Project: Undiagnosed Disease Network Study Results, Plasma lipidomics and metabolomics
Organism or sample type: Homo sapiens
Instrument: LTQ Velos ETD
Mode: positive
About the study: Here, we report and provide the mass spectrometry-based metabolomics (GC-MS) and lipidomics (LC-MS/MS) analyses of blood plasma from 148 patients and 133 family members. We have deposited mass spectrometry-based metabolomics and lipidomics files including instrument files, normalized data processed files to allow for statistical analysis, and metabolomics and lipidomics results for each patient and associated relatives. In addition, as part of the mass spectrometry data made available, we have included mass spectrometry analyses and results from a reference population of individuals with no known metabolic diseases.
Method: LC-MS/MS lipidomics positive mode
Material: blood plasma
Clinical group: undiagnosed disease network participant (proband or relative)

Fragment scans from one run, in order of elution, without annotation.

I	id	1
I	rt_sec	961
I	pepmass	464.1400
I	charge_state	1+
#质荷比, 相对强度 [%]
147.065, 9
149.045, 19
149.063, 4
150.044, 3
223.064, 4
224.842, 2
225.044, 2
252.848, 2
324.981, 3
326.986, 4
341.018, 18
342.018, 17
343.015, 100
359.029, 8
360.030, 9
361.026, 49
431.087, 31
441.436, 2

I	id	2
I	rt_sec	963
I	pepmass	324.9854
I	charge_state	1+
#质荷比, 相对强度 [%]
159.147, 4
209.235, 5
210.227, 8
227.204, 5
239.038, 10
266.153, 3
268.129, 4
269.256, 10
281.276, 6
282.010, 3
293.326, 5
296.338, 3
307.205, 19
324.983, 100

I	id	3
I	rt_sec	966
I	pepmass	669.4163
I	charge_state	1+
#质荷比, 相对强度 [%]
285.289, 3
340.680, 2
369.148, 5
443.286, 4
456.273, 2
544.577, 15
545.539, 14
553.404, 5
555.812, 3
584.317, 6
611.444, 100
624.410, 2
651.362, 3
652.595, 4

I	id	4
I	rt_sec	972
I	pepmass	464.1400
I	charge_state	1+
#质荷比, 相对强度 [%]
121.971, 6
147.065, 13
148.024, 6
149.045, 14
202.074, 7
264.268, 12
286.304, 7
324.968, 9
341.016, 19
342.017, 13
343.015, 100
359.024, 8
361.025, 44
366.687, 9
369.163, 6
390.208, 6
431.090, 23
442.503, 7

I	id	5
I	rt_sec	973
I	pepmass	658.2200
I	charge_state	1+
#质荷比, 相对强度 [%]
163.060, 7
165.057, 2
237.079, 100
238.080, 30
239.076, 42
281.050, 1
311.097, 5
312.098, 3
313.095, 4

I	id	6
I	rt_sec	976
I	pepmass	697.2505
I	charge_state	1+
#质荷比, 相对强度 [%]
280.349, 5
408.776, 4
505.489, 6
515.027, 4
516.477, 45
517.518, 36
518.524, 7
519.591, 5
534.470, 26
535.582, 21
565.134, 4
593.202, 3
623.581, 6
637.860, 7
638.474, 100
639.466, 5
643.414, 9
680.422, 6

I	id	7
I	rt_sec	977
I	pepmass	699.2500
#质荷比, 相对强度 [%]
184.011, 10
312.281, 8
408.218, 9
420.232, 10
517.466, 27
519.513, 13
556.302, 17
611.372, 9
612.344, 60
612.986, 12
638.533, 42
639.445, 100
640.353, 50
641.649, 9
646.401, 12
670.552, 24
680.585, 29
681.557, 17

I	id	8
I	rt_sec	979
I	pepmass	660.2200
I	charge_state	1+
#质荷比, 相对强度 [%]
163.060, 8
164.061, 1
165.057, 5
237.079, 90
238.079, 51
239.076, 100
240.077, 23
241.072, 13
281.051, 1
311.099, 3
312.098, 3
313.095, 7
314.094, 3
315.092, 2
357.067, 1

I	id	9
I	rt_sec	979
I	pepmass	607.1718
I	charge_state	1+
#质荷比, 相对强度 [%]
147.065, 5
149.045, 15
163.060, 100
181.071, 14
207.032, 8
221.084, 10
223.027, 4
225.042, 14
237.079, 57
241.037, 3
281.051, 32
297.046, 4
299.061, 16
311.097, 23
341.018, 6
355.069, 4
359.027, 3
385.117, 4

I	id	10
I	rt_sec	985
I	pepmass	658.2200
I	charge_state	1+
#质荷比, 相对强度 [%]
163.060, 6
164.061, 1
207.028, 1
237.079, 100
238.079, 29
239.075, 41
281.052, 2
311.097, 5
312.098, 3
313.095, 4

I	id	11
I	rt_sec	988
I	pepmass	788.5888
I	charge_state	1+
#质荷比, 相对强度 [%]
184.073, 100
256.038, 3
258.274, 4
278.012, 3
317.178, 3
319.194, 3
366.839, 3
428.038, 3
450.299, 5
473.837, 3
502.329, 12
533.777, 3
547.156, 4

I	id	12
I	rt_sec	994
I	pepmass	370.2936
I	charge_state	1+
#质荷比, 相对强度 [%]
79.111, 3
81.111, 11
95.063, 7
98.031, 9
123.032, 100
135.155, 4
154.092, 33
199.184, 25
217.232, 10
229.288, 4
243.188, 3
259.255, 4
260.194, 4
311.345, 5
339.272, 17
352.309, 5
361.181, 5
370.291, 78

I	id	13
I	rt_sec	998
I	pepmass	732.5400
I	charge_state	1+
#质荷比, 相对强度 [%]
184.031, 100
184.993, 29
186.081, 11
591.453, 9
715.466, 1

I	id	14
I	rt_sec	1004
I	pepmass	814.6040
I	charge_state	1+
#质荷比, 相对强度 [%]
146.982, 31
184.073, 100
205.072, 4
206.209, 4
251.921, 3
281.094, 4
345.361, 4
392.222, 4
399.484, 3
513.244, 5
533.493, 4
596.193, 3
609.487, 12
631.469, 77
755.464, 10

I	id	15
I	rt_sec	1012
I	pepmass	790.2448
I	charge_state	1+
#质荷比, 相对强度 [%]
125.000, 2
147.065, 3
149.045, 5
184.073, 100
207.033, 3
221.084, 3
223.064, 6
225.043, 3
237.079, 27
266.999, 8
281.051, 17
285.009, 8
299.061, 8
341.018, 21
355.069, 38
359.028, 10
415.036, 3
429.087, 4

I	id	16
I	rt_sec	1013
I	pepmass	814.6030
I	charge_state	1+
#质荷比, 相对强度 [%]
99.884, 7
146.982, 35
184.073, 78
235.231, 6
408.049, 9
441.440, 7
485.680, 7
543.263, 6
603.072, 6
609.495, 16
631.469, 100
688.649, 8
694.389, 7
750.032, 7
755.468, 17
778.758, 7
804.360, 6
807.945, 8

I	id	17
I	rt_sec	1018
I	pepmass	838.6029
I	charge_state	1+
#质荷比, 相对强度 [%]
526.363, 1
653.636, 33
698.739, 1
761.272, 1
778.590, 3
780.483, 100
803.240, 1

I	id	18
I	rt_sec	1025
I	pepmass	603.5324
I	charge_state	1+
#质荷比, 相对强度 [%]
133.001, 8
135.150, 7
137.094, 7
149.074, 12
161.168, 8
163.091, 13
175.153, 12
177.105, 8
245.229, 16
249.241, 11
263.272, 63
267.329, 28
301.268, 8
319.288, 64
341.386, 8
529.609, 20
547.494, 8
603.528, 100

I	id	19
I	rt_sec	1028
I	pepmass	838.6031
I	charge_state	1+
#质荷比, 相对强度 [%]
184.001, 1
367.430, 2
478.239, 1
502.347, 1
582.200, 1
584.275, 2
650.717, 1
652.570, 5
653.495, 100
677.492, 1
720.457, 4
744.698, 1
761.618, 2
778.526, 14
779.661, 6
780.552, 57
804.514, 2
820.537, 2

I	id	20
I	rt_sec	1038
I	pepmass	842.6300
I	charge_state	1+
#质荷比, 相对强度 [%]
464.313, 3
502.294, 11
600.247, 5
603.573, 6
604.621, 6
659.508, 4
680.548, 4
693.378, 2
745.471, 2
765.577, 2
771.477, 7
782.576, 11
783.522, 22
784.563, 82
796.525, 2
804.493, 100
805.490, 47
828.683, 2

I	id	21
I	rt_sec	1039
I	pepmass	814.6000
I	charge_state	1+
#质荷比, 相对强度 [%]
342.272, 1
502.298, 6
503.319, 1
504.298, 1
544.398, 1
627.506, 12
628.664, 21
629.504, 100
673.441, 9
674.443, 2
755.678, 3
756.484, 54
796.358, 1
797.592, 1

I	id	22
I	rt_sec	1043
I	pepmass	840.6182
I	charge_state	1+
#质荷比, 相对强度 [%]
183.976, 3
502.442, 10
527.198, 1
654.765, 2
655.615, 21
657.551, 4
753.468, 1
779.484, 4
780.987, 7
781.655, 20
782.543, 100
804.520, 3
808.737, 3

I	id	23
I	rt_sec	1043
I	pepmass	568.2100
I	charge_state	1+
#质荷比, 相对强度 [%]
221.085, 1
225.043, 1
237.079, 100
238.080, 33
239.076, 55
311.097, 2
312.097, 1
313.095, 4

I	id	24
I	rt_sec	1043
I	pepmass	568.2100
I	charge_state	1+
#质荷比, 相对强度 [%]
221.004, 2
222.987, 1
236.993, 100
237.997, 37
239.015, 70
311.017, 10
312.001, 7
313.014, 11
371.020, 2
372.000, 2
373.056, 4
385.101, 2
387.071, 5
446.119, 1
447.058, 6
461.102, 4
536.167, 2
551.155, 2

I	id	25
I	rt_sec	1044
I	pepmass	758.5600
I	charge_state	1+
#质荷比, 相对强度 [%]
125.000, 2
184.073, 100
185.077, 24
186.077, 10

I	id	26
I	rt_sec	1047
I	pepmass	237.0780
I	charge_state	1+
#质荷比, 相对强度 [%]
104.110, 100
105.010, 15
109.112, 7
122.078, 18
135.130, 6
136.080, 14
140.174, 11
159.120, 10
167.096, 8
169.993, 6
171.100, 5
176.997, 8
180.058, 14
190.167, 16
191.216, 17
194.981, 4
217.923, 24
219.236, 28

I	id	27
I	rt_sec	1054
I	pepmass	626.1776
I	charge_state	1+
#质荷比, 相对强度 [%]
147.066, 2
149.045, 5
163.060, 7
221.084, 17
237.079, 23
239.095, 4
266.999, 5
281.051, 16
285.009, 6
299.061, 8
341.018, 2
355.069, 100
371.064, 6
400.984, 10
415.036, 8
418.995, 2
429.088, 2
489.055, 4

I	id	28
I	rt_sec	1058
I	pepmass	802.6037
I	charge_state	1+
#质荷比, 相对强度 [%]
146.981, 13
184.073, 100
204.756, 6
260.778, 6
365.970, 6
444.218, 9
445.220, 9
445.919, 6
472.081, 6
597.462, 8
619.466, 34
662.259, 6
720.459, 11

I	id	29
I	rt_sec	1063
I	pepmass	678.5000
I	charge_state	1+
#质荷比, 相对强度 [%]
95.085, 4
97.101, 2
109.101, 4
110.104, 2
121.101, 2
123.116, 2
135.117, 2
184.073, 17
209.190, 4
210.193, 3
252.231, 2
253.238, 2
253.248, 2
254.255, 2
328.291, 2
535.472, 12
536.475, 13
537.478, 100

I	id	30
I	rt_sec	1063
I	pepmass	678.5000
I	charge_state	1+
#质荷比, 相对强度 [%]
535.471, 12
536.519, 16
537.417, 100

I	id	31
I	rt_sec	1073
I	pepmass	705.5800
#质荷比, 相对强度 [%]
125.000, 2
184.073, 100
185.077, 27
186.077, 11

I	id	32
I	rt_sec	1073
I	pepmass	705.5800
#质荷比, 相对强度 [%]
184.061, 100
185.036, 25
186.028, 10
686.591, 2
687.559, 10

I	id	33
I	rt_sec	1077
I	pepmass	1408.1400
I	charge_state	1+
#质荷比, 相对强度 [%]
367.112, 2
685.524, 2
686.651, 3
703.606, 89
704.563, 100
705.534, 21
717.537, 4
718.635, 4
807.758, 1
886.024, 7
886.684, 45
887.624, 73
888.615, 19

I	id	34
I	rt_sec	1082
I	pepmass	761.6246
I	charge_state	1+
#质荷比, 相对强度 [%]
184.051, 100
283.081, 10
356.047, 18
430.050, 11
478.343, 15
526.271, 9
599.442, 11
610.127, 14
621.307, 23
621.968, 13
633.853, 11
638.366, 13
682.612, 8
693.780, 8
702.463, 36
703.542, 31
712.518, 15
743.639, 79

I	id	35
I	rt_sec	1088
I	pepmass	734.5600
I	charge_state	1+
#质荷比, 相对强度 [%]
183.962, 100
184.938, 27
185.962, 11

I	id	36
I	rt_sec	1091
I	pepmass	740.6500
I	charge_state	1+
#质荷比, 相对强度 [%]
184.030, 100
185.003, 27
186.064, 8
520.495, 1
599.417, 1
710.686, 7
711.544, 1
721.566, 1
722.636, 11

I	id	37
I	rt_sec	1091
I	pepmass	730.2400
#质荷比, 相对强度 [%]
183.986, 11
206.995, 1
237.013, 22
311.048, 3
355.093, 1
371.013, 1
385.048, 2
445.041, 1
459.082, 1
680.508, 15
681.141, 100

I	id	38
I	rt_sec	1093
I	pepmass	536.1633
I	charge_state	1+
#质荷比, 相对强度 [%]
147.066, 19
149.045, 35
167.055, 3
207.032, 1
221.084, 13
223.064, 9
225.043, 2
239.095, 3
281.051, 100
297.083, 1
299.061, 47
326.965, 14
341.018, 17
344.976, 11
355.070, 3
359.028, 7
415.036, 46
503.107, 3

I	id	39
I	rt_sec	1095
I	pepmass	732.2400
#质荷比, 相对强度 [%]
184.006, 48
185.010, 1
237.073, 10
238.075, 4
239.060, 4
681.670, 3
683.071, 100

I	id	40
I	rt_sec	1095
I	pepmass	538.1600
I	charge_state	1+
#质荷比, 相对强度 [%]
147.065, 34
149.045, 61
149.062, 11
151.041, 15
221.084, 17
223.066, 12
281.051, 93
282.051, 41
283.048, 100
299.061, 43
300.062, 19
301.059, 49
326.965, 10
328.963, 21
343.015, 22
346.974, 16
416.036, 12
417.034, 74

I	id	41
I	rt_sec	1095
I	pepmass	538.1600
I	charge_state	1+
#质荷比, 相对强度 [%]
281.000, 12
281.984, 7
282.976, 17
298.980, 2
300.970, 3
417.026, 1
504.174, 4
505.016, 47
519.328, 2
520.441, 13
521.050, 100

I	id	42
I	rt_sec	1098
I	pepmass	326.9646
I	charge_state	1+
#质荷比, 相对强度 [%]
89.100, 41
111.075, 56
177.165, 100
215.069, 53

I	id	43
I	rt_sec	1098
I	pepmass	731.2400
#质荷比, 相对强度 [%]
125.000, 2
163.060, 3
184.073, 100
185.076, 15
237.079, 90
238.079, 37
311.097, 5
312.097, 4
356.068, 1
362.827, 1

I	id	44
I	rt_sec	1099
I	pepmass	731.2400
#质荷比, 相对强度 [%]
184.043, 39
185.047, 8
186.035, 1
237.153, 10
238.121, 4
311.144, 1
682.093, 100
712.534, 4
713.633, 2

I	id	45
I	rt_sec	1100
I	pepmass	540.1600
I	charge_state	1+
#质荷比, 相对强度 [%]
147.065, 29
149.045, 53
149.062, 18
151.041, 32
281.051, 32
282.051, 28
283.048, 100
284.048, 35
285.045, 39
300.062, 14
301.059, 47
302.059, 18
303.055, 20
328.963, 17
330.961, 15
343.015, 14
417.033, 15
419.032, 47

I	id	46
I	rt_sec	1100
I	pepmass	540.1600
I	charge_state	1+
#质荷比, 相对强度 [%]
281.022, 3
282.027, 4
283.028, 14
284.012, 6
285.045, 7
301.086, 2
506.191, 5
507.064, 40
523.025, 100

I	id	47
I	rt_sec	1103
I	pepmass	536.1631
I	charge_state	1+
#质荷比, 相对强度 [%]
147.065, 20
149.045, 36
167.055, 3
207.032, 2
221.084, 13
223.063, 9
225.043, 2
239.094, 2
281.051, 100
297.082, 1
299.061, 48
326.965, 14
341.017, 16
344.976, 12
355.070, 3
359.028, 7
415.036, 44
503.107, 2

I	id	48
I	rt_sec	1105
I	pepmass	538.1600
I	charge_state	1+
#质荷比, 相对强度 [%]
147.065, 35
149.045, 63
151.041, 16
221.084, 17
223.065, 13
281.051, 93
282.051, 41
283.048, 100
299.061, 44
300.061, 19
301.059, 55
328.962, 19
343.015, 24
346.974, 15
361.026, 13
415.036, 12
416.037, 13
417.034, 91

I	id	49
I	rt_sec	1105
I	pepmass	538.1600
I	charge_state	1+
#质荷比, 相对强度 [%]
280.984, 11
281.964, 5
282.966, 15
298.927, 3
300.064, 1
300.985, 2
416.988, 1
504.992, 45
520.994, 100

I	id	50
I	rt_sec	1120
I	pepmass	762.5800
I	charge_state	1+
#质荷比, 相对强度 [%]
124.999, 4
127.004, 1
184.073, 100
185.077, 43
186.077, 45
187.081, 9
188.081, 1

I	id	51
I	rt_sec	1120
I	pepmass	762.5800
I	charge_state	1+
#质荷比, 相对强度 [%]
184.029, 100
185.028, 51
186.019, 50
187.004, 15
188.001, 2
499.370, 2

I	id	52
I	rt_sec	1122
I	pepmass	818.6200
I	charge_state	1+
#质荷比, 相对强度 [%]
184.012, 100
532.470, 2
543.380, 1
635.625, 3
656.777, 1
759.554, 7
760.589, 35
780.634, 15
781.640, 8
800.722, 1

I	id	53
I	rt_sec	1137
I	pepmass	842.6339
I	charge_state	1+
#质荷比, 相对强度 [%]
184.052, 3
502.251, 1
503.289, 1
657.583, 2
659.418, 18
783.487, 82
784.528, 100

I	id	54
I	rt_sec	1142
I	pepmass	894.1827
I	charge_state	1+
#质荷比, 相对强度 [%]
147.065, 40
149.045, 62
167.055, 7
207.033, 5
221.084, 42
225.043, 9
239.095, 5
281.050, 18
299.062, 9
326.966, 6
341.018, 7
400.984, 19
460.951, 27
475.001, 6
534.969, 51
594.936, 69
608.985, 11
668.955, 100

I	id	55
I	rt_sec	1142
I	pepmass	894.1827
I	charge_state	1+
#质荷比, 相对强度 [%]
221.020, 1
549.063, 1
623.081, 1
669.036, 1
683.045, 3
756.946, 13
770.920, 6
787.152, 2
844.970, 46
857.252, 1
858.420, 17
859.087, 100
860.044, 2
861.024, 16
875.659, 2
876.964, 46
877.676, 1

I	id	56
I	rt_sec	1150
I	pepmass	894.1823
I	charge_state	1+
#质荷比, 相对强度 [%]
221.069, 1
549.195, 1
682.987, 4
757.044, 7
769.915, 3
771.045, 56
786.378, 11
787.084, 61
787.939, 2
789.114, 2
823.692, 1
845.049, 21
858.600, 8
859.278, 26
861.034, 5
875.328, 6
876.450, 28
877.129, 100

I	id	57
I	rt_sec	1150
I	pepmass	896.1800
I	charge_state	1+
#质荷比, 相对强度 [%]
337.173, 2
489.282, 1
684.960, 3
759.173, 3
771.194, 2
772.377, 10
773.081, 32
787.308, 9
788.356, 16
789.040, 40
791.362, 2
847.088, 14
860.960, 29
863.098, 5
877.734, 12
878.944, 100
879.866, 4
880.944, 2

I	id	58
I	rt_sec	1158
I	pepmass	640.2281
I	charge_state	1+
#质荷比, 相对强度 [%]
207.018, 3
223.021, 1
237.007, 100
237.820, 1
311.046, 13
355.024, 4
369.141, 2
371.021, 11
385.033, 5
445.055, 2
459.032, 3
519.030, 2
532.998, 1

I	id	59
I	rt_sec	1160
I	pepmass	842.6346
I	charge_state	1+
#质荷比, 相对强度 [%]
183.993, 18
460.335, 1
528.352, 1
550.464, 4
657.602, 8
659.593, 1
701.818, 1
783.443, 47
784.587, 100

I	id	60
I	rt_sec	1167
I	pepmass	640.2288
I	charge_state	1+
#质荷比, 相对强度 [%]
207.007, 4
223.025, 1
237.035, 100
237.813, 2
311.052, 13
355.052, 4
369.068, 2
371.048, 12
385.165, 6
445.074, 2
459.052, 4
519.102, 1
533.181, 2

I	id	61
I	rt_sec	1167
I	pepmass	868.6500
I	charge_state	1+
#质荷比, 相对强度 [%]
107.012, 22
117.119, 22
117.121, 22
143.838, 26
178.154, 26
184.073, 100
196.151, 29
204.943, 28
273.012, 31
276.794, 26
443.477, 27
585.100, 26
589.109, 26
606.283, 30
724.721, 33
753.499, 27
777.745, 28

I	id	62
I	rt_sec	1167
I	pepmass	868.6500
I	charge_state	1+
#质荷比, 相对强度 [%]
270.223, 1
373.103, 2
378.303, 2
462.545, 3
463.356, 3
528.558, 2
530.370, 2
627.763, 2
683.880, 2
685.357, 2
759.540, 2
797.653, 2
808.526, 18
809.557, 15
810.685, 100
841.625, 2
850.782, 2
851.643, 2

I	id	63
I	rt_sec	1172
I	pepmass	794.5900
#质荷比, 相对强度 [%]
183.990, 100
185.004, 17
185.992, 4
506.281, 1
507.354, 2
526.303, 3
527.247, 6
528.363, 2
553.394, 1
611.559, 7
613.681, 1
735.393, 32

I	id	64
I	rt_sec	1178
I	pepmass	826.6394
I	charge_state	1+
#质荷比, 相对强度 [%]
184.134, 37
185.114, 10
279.181, 5
462.241, 6
545.424, 12
561.637, 8
570.381, 6
635.459, 9
641.681, 17
676.395, 8
711.739, 14
766.530, 22
767.609, 18
768.611, 100
783.733, 8
793.577, 7
796.563, 7
808.630, 9

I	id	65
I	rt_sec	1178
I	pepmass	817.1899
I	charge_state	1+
#质荷比, 相对强度 [%]
92.025, 5
97.101, 12
123.964, 4
146.981, 75
165.796, 4
184.073, 83
242.028, 4
242.044, 4
353.112, 5
422.014, 5
574.553, 4
611.540, 23
612.541, 12
633.520, 69
634.522, 38
641.895, 5
757.512, 100
758.519, 53

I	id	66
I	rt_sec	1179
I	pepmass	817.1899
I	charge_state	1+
#质荷比, 相对强度 [%]
184.026, 4
221.034, 3
488.955, 3
549.071, 3
608.974, 2
623.021, 12
633.383, 5
634.529, 3
697.008, 9
710.187, 3
711.074, 33
727.024, 17
757.483, 100
758.509, 57
785.048, 10
799.067, 11
799.780, 2
800.966, 2

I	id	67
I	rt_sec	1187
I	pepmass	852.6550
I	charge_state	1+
#质荷比, 相对强度 [%]
250.001, 5
279.114, 5
465.246, 5
490.314, 11
535.340, 5
543.519, 6
545.298, 4
565.180, 4
577.349, 8
602.216, 4
711.355, 3
735.018, 5
792.624, 14
793.512, 27
794.475, 100
803.593, 5
834.542, 9
835.430, 12

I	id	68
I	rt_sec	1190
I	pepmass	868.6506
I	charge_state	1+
#质荷比, 相对强度 [%]
184.073, 2
268.256, 1
302.193, 1
488.216, 3
490.343, 8
561.742, 1
612.455, 2
681.920, 1
683.670, 3
714.809, 1
784.686, 2
797.761, 2
808.400, 2
809.484, 7
810.535, 100
818.728, 5
819.623, 1
851.694, 2

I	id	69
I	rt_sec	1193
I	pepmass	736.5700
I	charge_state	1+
#质荷比, 相对强度 [%]
125.000, 3
184.073, 100
185.077, 25
186.077, 10

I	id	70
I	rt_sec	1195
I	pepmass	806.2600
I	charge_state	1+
#质荷比, 相对强度 [%]
163.060, 3
184.073, 5
207.069, 2
223.064, 2
237.079, 100
238.080, 28
239.076, 27
311.098, 5
312.098, 2
313.095, 3

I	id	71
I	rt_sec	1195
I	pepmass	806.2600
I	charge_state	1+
#质荷比, 相对强度 [%]
207.000, 2
237.045, 18
238.056, 7
239.046, 7
311.080, 2
461.185, 1
535.106, 3
747.529, 1
756.196, 16
757.133, 100

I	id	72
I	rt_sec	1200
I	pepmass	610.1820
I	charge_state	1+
#质荷比, 相对强度 [%]
147.065, 7
149.045, 12
221.084, 33
225.042, 2
239.095, 7
266.999, 14
281.051, 22
285.009, 16
299.061, 10
326.965, 3
339.038, 1
341.017, 1
344.976, 3
355.069, 100
400.984, 16
415.036, 11
418.995, 3
489.055, 3

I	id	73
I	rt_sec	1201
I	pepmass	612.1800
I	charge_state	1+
#质荷比, 相对强度 [%]
147.065, 11
149.045, 19
221.084, 39
222.085, 12
223.080, 14
266.999, 15
268.996, 9
281.051, 21
282.051, 10
283.048, 15
285.009, 16
287.006, 12
299.061, 10
355.069, 68
356.070, 49
357.067, 100
402.982, 20
417.034, 13

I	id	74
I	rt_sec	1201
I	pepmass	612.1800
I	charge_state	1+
#质荷比, 相对强度 [%]
221.034, 6
222.035, 2
223.052, 2
266.909, 2
269.020, 2
281.021, 5
282.044, 2
283.045, 3
355.033, 66
356.044, 51
357.016, 100
371.022, 4
372.074, 3
373.033, 5
417.000, 2
578.184, 2
579.072, 7
595.055, 4
